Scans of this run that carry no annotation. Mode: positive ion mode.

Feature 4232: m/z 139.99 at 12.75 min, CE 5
84.08, 15
94.97, 24
98.96, 100
99.96, 30
100.96, 28
111.09, 12
113.11, 10
139.98, 20
139.99, 25
140.12, 17

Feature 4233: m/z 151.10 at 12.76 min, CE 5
52.18, 40
56.05, 33
98.07, 21
124.09, 100
134.82, 35
136.09, 31
151.10, 97

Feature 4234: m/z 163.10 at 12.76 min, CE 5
82.07, 11
98.96, 12
107.06, 17
113.96, 19
114.61, 22
121.08, 13
124.09, 12
124.81, 10
125.11, 17
163.10, 100

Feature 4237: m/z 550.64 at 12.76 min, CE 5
106.77, 30
161.76, 16
231.46, 15
241.99, 18
261.04, 22
351.13, 37
362.96, 15
399.91, 100
419.26, 20
419.35, 19
459.58, 26
460.04, 16
486.80, 19
521.71, 16
550.29, 20
550.44, 17
550.63, 96
550.83, 26

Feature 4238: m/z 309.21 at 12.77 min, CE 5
96.14, 8
207.12, 10
228.88, 6
235.24, 4
252.92, 6
253.50, 12
309.21, 100

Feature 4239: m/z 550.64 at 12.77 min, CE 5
125.41, 4
266.94, 5
269.10, 4
339.70, 7
358.26, 6
394.93, 6
401.97, 9
414.96, 9
444.43, 6
486.27, 13
494.26, 4
519.47, 4
550.44, 7
550.64, 100

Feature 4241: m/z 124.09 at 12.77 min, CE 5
52.26, 29
56.22, 33
57.50, 48
57.82, 45
71.08, 100
74.07, 34
77.60, 41
78.86, 37
84.23, 97
84.95, 31
94.82, 52
99.01, 59
101.72, 37
109.11, 39
112.52, 37
115.06, 41
116.90, 38
124.09, 48

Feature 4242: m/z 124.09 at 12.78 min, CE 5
79.94, 33
91.05, 84
97.22, 63
100.89, 100
102.10, 63
103.90, 93
124.09, 44

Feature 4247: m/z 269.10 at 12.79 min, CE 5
52.21, 28
54.61, 17
55.26, 14
58.24, 20
60.14, 20
60.48, 16
93.98, 14
99.46, 14
114.07, 27
121.14, 34
142.75, 14
196.56, 17
200.54, 31
212.06, 15
234.17, 14
252.78, 19
256.18, 20
269.10, 100

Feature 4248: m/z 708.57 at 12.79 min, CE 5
52.57, 63
208.22, 56
228.41, 50
238.28, 47
320.03, 43
383.00, 43
387.28, 44
394.11, 81
431.38, 54
457.52, 65
488.41, 78
601.46, 81
610.62, 87
662.19, 76
693.19, 49
695.03, 100
708.57, 84
708.58, 58

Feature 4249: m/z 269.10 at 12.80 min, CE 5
138.19, 11
141.15, 8
185.04, 6
191.06, 7
196.98, 6
215.18, 13
223.06, 9
227.09, 7
237.22, 9
237.99, 8
238.87, 12
241.07, 12
242.07, 6
243.07, 11
249.87, 7
253.07, 18
269.09, 13
269.11, 100

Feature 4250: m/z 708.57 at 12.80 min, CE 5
77.45, 54
138.48, 48
174.95, 39
227.20, 72
281.56, 59
317.02, 94
339.79, 37
367.00, 100
398.67, 78
415.41, 48
512.47, 54
558.63, 43
578.54, 39
579.32, 50
588.11, 93
600.81, 52
621.16, 48
708.84, 76

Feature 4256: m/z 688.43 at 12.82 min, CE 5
70.73, 53
95.46, 48
126.66, 41
149.00, 87
168.49, 47
178.27, 52
245.33, 39
264.55, 100
273.37, 40
402.91, 39
407.44, 39
418.66, 40
490.53, 45
519.68, 46
580.29, 61
625.42, 47
686.15, 50
688.43, 43

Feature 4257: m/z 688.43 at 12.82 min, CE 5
95.54, 32
173.60, 28
180.33, 82
269.16, 87
275.01, 45
337.38, 28
355.16, 69
437.96, 41
467.20, 36
467.59, 31
507.76, 26
549.10, 41
556.16, 37
568.35, 29
657.41, 23
674.77, 38
688.44, 100
688.53, 33

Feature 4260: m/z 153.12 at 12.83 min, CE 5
51.74, 59
69.27, 32
73.63, 32
85.11, 41
96.08, 41
110.07, 100
111.09, 31
111.09, 89
113.96, 34
115.98, 43
126.10, 50
153.09, 43
153.11, 84

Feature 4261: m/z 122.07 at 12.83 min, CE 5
56.21, 78
78.60, 100
82.24, 73
84.05, 91
96.06, 74

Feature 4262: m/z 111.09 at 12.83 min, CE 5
95.95, 15
111.09, 100

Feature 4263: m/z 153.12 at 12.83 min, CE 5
57.39, 25
73.39, 21
74.87, 36
101.68, 32
103.09, 53
114.98, 24
131.98, 38
153.12, 100

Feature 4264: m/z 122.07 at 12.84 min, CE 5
95.06, 100
107.05, 79
122.07, 60
122.09, 67

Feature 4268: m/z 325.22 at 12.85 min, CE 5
71.01, 21
71.72, 35
78.53, 26
84.42, 29
96.57, 29
100.92, 25
145.97, 21
171.49, 21
171.81, 21
189.05, 27
192.40, 39
202.11, 21
210.67, 28
281.12, 22
285.82, 22
294.11, 23
297.40, 24
325.22, 100

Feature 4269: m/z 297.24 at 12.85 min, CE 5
52.62, 81
57.34, 28
69.34, 26
135.15, 81
137.18, 65
174.14, 69
201.10, 28
212.00, 35
215.89, 40
216.98, 56
221.10, 51
224.15, 42
268.22, 30
281.42, 32
282.16, 33
297.23, 100
297.25, 20

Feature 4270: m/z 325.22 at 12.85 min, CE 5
63.42, 51
85.07, 35
114.09, 40
124.67, 44
138.13, 61
138.13, 15
151.09, 28
154.08, 35
183.85, 24
191.15, 35
193.83, 47
220.08, 37
294.19, 28
295.21, 100
325.21, 57

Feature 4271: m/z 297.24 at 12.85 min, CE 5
67.36, 34
109.07, 44
126.11, 37
181.11, 29
184.30, 46
211.43, 33
267.21, 27
274.11, 38
279.50, 31
297.16, 46
297.22, 27
297.24, 100
297.28, 36
297.29, 31
297.30, 29
297.45, 46

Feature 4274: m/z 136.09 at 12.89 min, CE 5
52.89, 21
53.32, 36
56.41, 19
58.22, 52
65.39, 22
68.16, 23
73.71, 24
78.95, 19
96.06, 48
96.78, 20
98.96, 73
104.64, 27
109.08, 35
112.95, 33
128.69, 24
128.93, 20
136.08, 22
136.09, 100

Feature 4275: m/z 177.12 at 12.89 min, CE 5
79.58, 89
90.21, 36
94.04, 27
96.89, 45
98.96, 84
106.04, 51
110.07, 53
127.79, 45
133.05, 89
134.08, 49
136.09, 40
137.08, 44
138.11, 38
139.99, 33
152.07, 56
177.10, 100

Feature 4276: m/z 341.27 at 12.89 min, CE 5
171.00, 10
174.82, 26
241.38, 6
287.11, 6
290.18, 42
301.14, 5
301.88, 6
314.24, 13
341.02, 5
341.22, 5
341.27, 100

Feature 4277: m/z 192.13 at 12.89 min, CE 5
93.04, 51
101.05, 49
104.07, 53
109.08, 63
110.07, 44
112.05, 40
114.10, 46
149.08, 100
151.06, 74
151.38, 40
152.12, 42
153.16, 35
164.08, 46
175.10, 35
177.12, 47
192.09, 37
192.13, 40
192.14, 47

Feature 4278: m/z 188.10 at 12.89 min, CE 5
101.97, 32
109.06, 41
122.96, 31
125.11, 80
132.07, 100
135.07, 65
146.08, 45
175.11, 47
186.09, 35

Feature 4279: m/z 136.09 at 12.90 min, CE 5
98.96, 35
105.06, 11
123.09, 14
135.82, 12
136.09, 100

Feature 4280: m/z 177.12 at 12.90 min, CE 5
98.96, 40
107.06, 22
109.97, 22
125.74, 37
135.01, 100
136.09, 43
137.97, 32
138.09, 25
147.07, 24
177.11, 56

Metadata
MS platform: Waters SYNAPT G2-S
